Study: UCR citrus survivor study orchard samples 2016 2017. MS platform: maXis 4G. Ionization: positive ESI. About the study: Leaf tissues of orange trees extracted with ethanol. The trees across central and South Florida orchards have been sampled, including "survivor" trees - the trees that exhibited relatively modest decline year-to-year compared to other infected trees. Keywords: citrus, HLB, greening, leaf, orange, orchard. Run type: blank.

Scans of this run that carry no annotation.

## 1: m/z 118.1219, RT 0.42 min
• 118.123 → 100
• 115.504 → 25
• 98.510 → 9
• 107.495 → 7

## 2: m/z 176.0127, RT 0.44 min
• 158.002 → 100
• 176.011 → 84
• 152.023 → 57
• 148.007 → 42
• 142.982 → 39
• 150.017 → 39
• 125.001 → 25

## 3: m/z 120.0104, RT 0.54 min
• 120.010 → 100
• 96.996 → 28

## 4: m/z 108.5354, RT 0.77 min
• 105.013 → 100
• 96.009 → 84
• 107.019 → 70
• 94.989 → 55
• 96.061 → 52
• 95.012 → 41
• 87.004 → 38
• 99.948 → 38

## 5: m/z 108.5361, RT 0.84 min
• 87.004 → 100
• 96.011 → 67
• 95.029 → 36
• 96.984 → 31

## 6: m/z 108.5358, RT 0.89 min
• 96.010 → 100
• 87.004 → 29
• 95.992 → 25
• 106.023 → 25
• 104.017 → 20

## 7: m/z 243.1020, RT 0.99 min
• 243.099 → 100
• 189.053 → 43
• 213.055 → 18
• 131.045 → 17
• 201.048 → 13
• 209.928 → 12
• 233.088 → 10
• 229.076 → 9
• 177.055 → 8
• 170.952 → 8

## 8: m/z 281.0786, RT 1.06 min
• 281.082 → 100
• 220.130 → 12
• 254.916 → 12
• 168.027 → 10
• 232.931 → 9
• 230.940 → 9
• 270.917 → 9
• 198.181 → 9
• 184.926 → 8
• 248.842 → 8

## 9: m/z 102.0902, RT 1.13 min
• 88.023 → 100
• 97.027 → 54
• 79.017 → 30
• 102.090 → 23
• 98.031 → 16
• 100.032 → 13
• 88.083 → 6

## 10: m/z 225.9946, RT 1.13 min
• 175.035 → 100
• 184.971 → 28
• 186.062 → 23
• 201.056 → 22
• 206.986 → 21
• 159.041 → 19
• 214.064 → 18
• 125.077 → 17
• 161.967 → 16
• 84.960 → 16

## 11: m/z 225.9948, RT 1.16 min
• 175.036 → 100
• 174.981 → 76
• 225.994 → 76
• 184.966 → 69
• 202.983 → 43
• 187.037 → 42
• 211.075 → 40
• 159.042 → 37
• 214.063 → 35
• 172.048 → 33

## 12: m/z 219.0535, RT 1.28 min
• 165.038 → 100
• 154.074 → 67
• 191.054 → 64
• 173.052 → 58
• 147.036 → 57
• 105.036 → 43
• 103.006 → 42
• 197.019 → 37
• 215.025 → 33
• 206.954 → 32
